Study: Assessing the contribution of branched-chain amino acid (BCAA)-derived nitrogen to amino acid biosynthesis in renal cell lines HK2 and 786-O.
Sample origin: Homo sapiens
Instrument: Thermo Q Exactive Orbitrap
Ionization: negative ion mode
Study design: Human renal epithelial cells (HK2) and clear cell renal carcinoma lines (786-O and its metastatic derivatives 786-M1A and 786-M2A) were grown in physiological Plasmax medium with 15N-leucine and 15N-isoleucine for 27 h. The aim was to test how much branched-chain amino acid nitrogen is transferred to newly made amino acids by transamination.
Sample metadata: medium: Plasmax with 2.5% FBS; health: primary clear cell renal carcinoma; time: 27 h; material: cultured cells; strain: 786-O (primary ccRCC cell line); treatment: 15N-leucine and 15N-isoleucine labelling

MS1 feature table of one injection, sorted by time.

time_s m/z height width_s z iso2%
746 193.952 6.5e4 21 - -
746 523.997 6.4e4 10 - -
746 513.820 6.1e4 14 - -
746 177.939 5.6e4 21 - -
748 176.929 1.1e5 20 - -
748 265.147 1.1e5 39 - -
748 195.950 1.0e5 29 - -
748 110.975 8.6e4 32 - -
748 363.124 8.0e4 30 - -
748 114.936 7.4e4 11 - -
748 117.055 7.2e4 6 - -
748 96.984 7.1e4 6 - -
748 116.071 6.1e4 10 - -
749 170.996 4.9e5 25 - -
749 175.035 2.3e5 10 - -
749 402.994 2.2e5 10 - -
749 587.028 1.7e5 10 - -
749 135.944 1.4e5 32 - -
749 238.910 1.3e5 134 - -
749 685.005 1.0e5 10 1 -
749 212.889 1.0e5 58 - -
749 214.882 7.1e4 22 - -
749 137.940 7.0e4 24 - -
750 200.985 4.1e5 15 - -
750 80.965 2.0e5 16 - -
750 289.032 1.3e5 10 - -
750 95.976 1.1e5 50 - -
750 568.050 9.8e4 10 - -
750 207.991 6.0e4 9 - -
750 409.144 5.6e4 17 - -
751 96.980 2.4e5 5 - -
751 132.030 1.6e5 14 - -
751 97.959 1.2e5 26 - -
751 194.974 1.1e5 23 - -
751 176.032 6.8e4 8 - -
751 139.022 5.8e4 34 - -
751 298.962 5.7e4 13 - -
751 96.986 5.4e4 16 - -
751 691.777 5.3e4 9 - -
753 728.792 1.4e5 34 - -
753 652.799 1.3e5 43 - -
753 679.805 6.5e4 11 - -
753 180.066 6.2e4 71 - -
753 249.985 5.9e4 11 - -
754 196.887 1.7e5 20 - -
754 196.932 1.2e5 44 - -
754 98.964 1.1e5 38 - -
754 141.092 1.1e5 406 - -
754 153.071 8.0e4 25 - -
754 631.797 7.0e4 18 - -
754 199.133 6.8e4 15 - -
754 249.108 6.7e4 16 - -
754 211.133 6.5e4 67 - -
754 642.788 6.4e4 22 - -
755 98.956 5.4e5 37 - -
755 125.900 2.1e5 13 - -
755 156.005 9.6e4 8 - -
755 223.028 8.5e4 294 - -
755 112.015 6.9e4 9 - -
755 641.807 6.3e4 4 - -
757 149.008 6.7e5 13 - -
757 96.979 2.7e5 13 - -
757 219.163 8.5e4 34 - -
757 194.996 5.4e4 35 - -
758 184.957 1.4e5 14 - -
758 118.998 9.6e4 10 - -
758 536.067 7.0e4 8 - -
758 262.056 6.7e4 16 - -
758 200.942 6.3e4 15 - -
759 84.009 6.7e5 9 - -
759 194.927 1.0e5 31 - -
759 271.999 9.4e4 8 - -
759 654.761 6.7e4 13 - -
759 100.040 6.6e4 21 - -
759 548.804 6.6e4 19 - -
759 194.916 5.9e4 13 - -
760 220.899 9.9e4 42 - -
760 198.991 6.6e4 23 - -
760 239.128 5.4e4 13 - -
761 125.899 2.1e5 9 - -
761 425.079 9.0e4 11 - -
761 214.070 5.2e4 21 - -
763 198.892 4.6e5 60 - -
763 434.863 2.8e5 59 - -
763 188.953 8.5e4 11 - -
763 296.868 6.3e4 5 - -
764 150.970 1.2e5 13 - -
764 176.889 1.2e5 50 - -
764 319.042 9.2e4 9 - -
764 75.008 5.9e4 10 - -
765 84.009 6.4e5 14 - -
765 115.040 2.5e5 369 - -
765 80.965 1.8e5 13 - -
765 196.940 7.0e4 11 - -
767 356.988 9.8e4 6 - -
767 570.786 5.7e4 8 - -
768 259.021 7.5e5 11 1 -
768 105.936 6.2e5 37 - -
768 354.837 4.0e5 43 1 -
768 356.998 2.2e5 11 - -
